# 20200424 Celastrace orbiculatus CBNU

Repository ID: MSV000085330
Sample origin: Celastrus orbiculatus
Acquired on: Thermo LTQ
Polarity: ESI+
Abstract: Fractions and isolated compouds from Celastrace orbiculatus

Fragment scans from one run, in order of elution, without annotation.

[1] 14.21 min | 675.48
(265.24 0.06)|(331.39 0.02)|(387.38 0.02)|(405.41 0.06)|(431.27 0.02)|(449.43 0.13)|(461.48 0.07)|(497.43 0.04)|(515.51 0.07)|(603.52 0.04)|(621.63 0.10)|(639.51 0.34)|(657.52 1.00)

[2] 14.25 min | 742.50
(449.31 0.14)|(461.34 0.04)|(621.48 0.03)|(639.61 0.09)|(657.56 0.73)|(675.50 1.00)|(689.50 0.04)|(707.28 0.03)

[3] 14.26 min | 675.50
(265.12 0.05)|(331.32 0.02)|(387.34 0.02)|(405.32 0.05)|(449.31 0.11)|(461.42 0.08)|(497.53 0.02)|(513.54 0.02)|(515.40 0.08)|(603.55 0.05)|(621.63 0.11)|(639.60 0.28)|(657.58 1.00)

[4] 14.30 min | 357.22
(104.92 0.06)|(116.97 0.02)|(149.01 0.04)|(158.97 1.00)|(173.07 0.02)|(175.09 0.16)|(177.07 0.42)|(189.12 0.15)|(199.15 0.09)|(217.17 0.64)|(235.12 0.79)|(281.14 0.06)|(299.12 0.19)|(339.20 0.15)

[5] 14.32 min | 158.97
(66.87 0.06)|(80.92 0.08)|(90.81 0.05)|(92.92 0.05)|(104.86 0.26)|(116.93 0.80)|(130.90 1.00)|(142.08 0.03)|(144.02 0.10)

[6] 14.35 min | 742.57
(449.37 0.13)|(461.39 0.04)|(639.48 0.09)|(657.50 0.68)|(675.48 1.00)|(689.50 0.03)|(707.41 0.03)

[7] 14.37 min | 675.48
(265.25 0.05)|(331.32 0.02)|(405.32 0.04)|(431.35 0.03)|(449.43 0.11)|(461.37 0.05)|(487.57 0.03)|(497.40 0.04)|(515.49 0.09)|(603.63 0.04)|(621.58 0.17)|(638.97 0.02)|(639.63 0.26)|(657.62 1.00)

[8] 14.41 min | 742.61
(449.40 0.13)|(461.43 0.03)|(639.48 0.10)|(657.53 0.61)|(675.50 1.00)|(689.45 0.03)|(707.57 0.02)

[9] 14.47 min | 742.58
(449.32 0.13)|(461.43 0.03)|(639.49 0.10)|(657.51 0.65)|(675.51 1.00)|(689.47 0.03)|(707.49 0.02)

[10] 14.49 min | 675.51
(265.25 0.04)|(349.36 0.02)|(405.43 0.05)|(449.37 0.11)|(461.44 0.07)|(487.32 0.02)|(497.45 0.02)|(513.43 0.02)|(515.40 0.07)|(603.61 0.03)|(621.58 0.14)|(639.55 0.31)|(657.52 1.00)

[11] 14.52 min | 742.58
(449.35 0.11)|(461.41 0.03)|(639.50 0.10)|(657.52 0.63)|(675.48 1.00)|(689.52 0.04)|(707.45 0.03)

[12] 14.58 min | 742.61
(349.29 0.02)|(449.44 0.12)|(461.47 0.03)|(639.50 0.10)|(657.52 0.66)|(675.47 1.00)|(689.56 0.04)|(707.38 0.03)

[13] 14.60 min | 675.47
(265.20 0.05)|(331.32 0.02)|(349.36 0.02)|(405.27 0.07)|(431.48 0.02)|(449.39 0.14)|(461.38 0.07)|(497.37 0.03)|(513.47 0.02)|(515.53 0.06)|(603.60 0.03)|(621.49 0.11)|(639.55 0.31)|(657.59 1.00)

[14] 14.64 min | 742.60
(449.39 0.12)|(461.48 0.03)|(621.59 0.02)|(639.58 0.09)|(657.51 0.64)|(675.50 1.00)|(689.53 0.03)|(707.31 0.03)

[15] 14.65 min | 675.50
(265.19 0.04)|(331.38 0.05)|(349.33 0.02)|(387.42 0.03)|(405.38 0.04)|(449.42 0.11)|(461.51 0.09)|(487.38 0.02)|(497.54 0.02)|(515.48 0.08)|(603.49 0.02)|(621.60 0.14)|(639.62 0.35)|(657.49 1.00)

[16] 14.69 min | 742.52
(407.39 0.02)|(449.33 0.11)|(461.38 0.04)|(639.59 0.11)|(657.48 0.67)|(675.49 1.00)|(689.52 0.03)|(707.46 0.03)

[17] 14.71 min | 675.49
(265.25 0.06)|(331.32 0.03)|(349.21 0.02)|(387.36 0.02)|(405.33 0.04)|(449.38 0.11)|(461.43 0.07)|(497.39 0.02)|(515.49 0.09)|(603.63 0.04)|(621.51 0.14)|(639.46 0.31)|(657.52 1.00)

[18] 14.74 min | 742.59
(449.41 0.11)|(461.41 0.05)|(639.49 0.10)|(657.55 0.65)|(675.49 1.00)|(689.42 0.04)|(707.37 0.03)

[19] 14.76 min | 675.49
(265.30 0.04)|(387.34 0.03)|(405.36 0.05)|(449.29 0.12)|(461.45 0.08)|(487.45 0.02)|(497.44 0.02)|(515.39 0.06)|(603.63 0.04)|(621.52 0.14)|(639.60 0.27)|(657.58 1.00)

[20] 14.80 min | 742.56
(449.42 0.12)|(461.45 0.04)|(639.48 0.09)|(657.49 0.67)|(675.50 1.00)|(689.49 0.03)|(707.51 0.03)

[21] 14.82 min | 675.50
(265.20 0.06)|(349.32 0.06)|(405.35 0.05)|(431.36 0.02)|(449.36 0.09)|(461.44 0.08)|(479.59 0.03)|(487.37 0.03)|(497.56 0.02)|(515.46 0.06)|(603.53 0.03)|(621.52 0.13)|(639.58 0.27)|(657.55 1.00)

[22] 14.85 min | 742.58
(449.45 0.14)|(461.48 0.04)|(639.52 0.11)|(657.50 0.70)|(675.49 1.00)|(689.56 0.03)|(707.53 0.03)

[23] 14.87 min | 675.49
(265.22 0.05)|(331.37 0.02)|(405.27 0.04)|(449.38 0.10)|(461.43 0.04)|(497.42 0.02)|(515.38 0.08)|(603.63 0.03)|(621.53 0.16)|(639.50 0.29)|(657.63 1.00)

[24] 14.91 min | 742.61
(449.40 0.14)|(461.43 0.05)|(621.58 0.02)|(639.55 0.12)|(657.49 0.68)|(675.48 1.00)|(689.37 0.03)|(707.48 0.03)

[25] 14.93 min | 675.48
(265.21 0.04)|(405.36 0.04)|(443.45 0.03)|(449.42 0.10)|(461.36 0.06)|(515.46 0.09)|(603.58 0.02)|(621.53 0.13)|(639.58 0.29)|(657.59 1.00)

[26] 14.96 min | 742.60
(449.38 0.15)|(461.38 0.04)|(621.55 0.03)|(639.49 0.11)|(657.52 0.74)|(675.48 1.00)|(689.52 0.04)|(707.52 0.03)

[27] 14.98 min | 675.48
(265.20 0.05)|(405.37 0.05)|(449.44 0.14)|(461.41 0.11)|(487.48 0.03)|(497.56 0.03)|(515.37 0.05)|(531.32 0.02)|(603.51 0.03)|(621.66 0.08)|(639.61 0.27)|(657.58 1.00)

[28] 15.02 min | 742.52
(349.30 0.02)|(449.35 0.12)|(461.35 0.05)|(621.60 0.02)|(639.56 0.10)|(657.58 0.72)|(675.48 1.00)|(689.40 0.04)|(707.39 0.03)

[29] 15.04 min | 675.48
(265.27 0.05)|(405.36 0.05)|(449.35 0.11)|(461.39 0.07)|(515.52 0.07)|(603.59 0.06)|(621.57 0.12)|(639.57 0.28)|(657.55 1.00)

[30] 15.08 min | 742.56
(407.33 0.03)|(449.38 0.14)|(461.34 0.04)|(621.54 0.02)|(639.48 0.11)|(657.51 0.72)|(675.55 1.00)|(689.44 0.04)|(707.54 0.02)
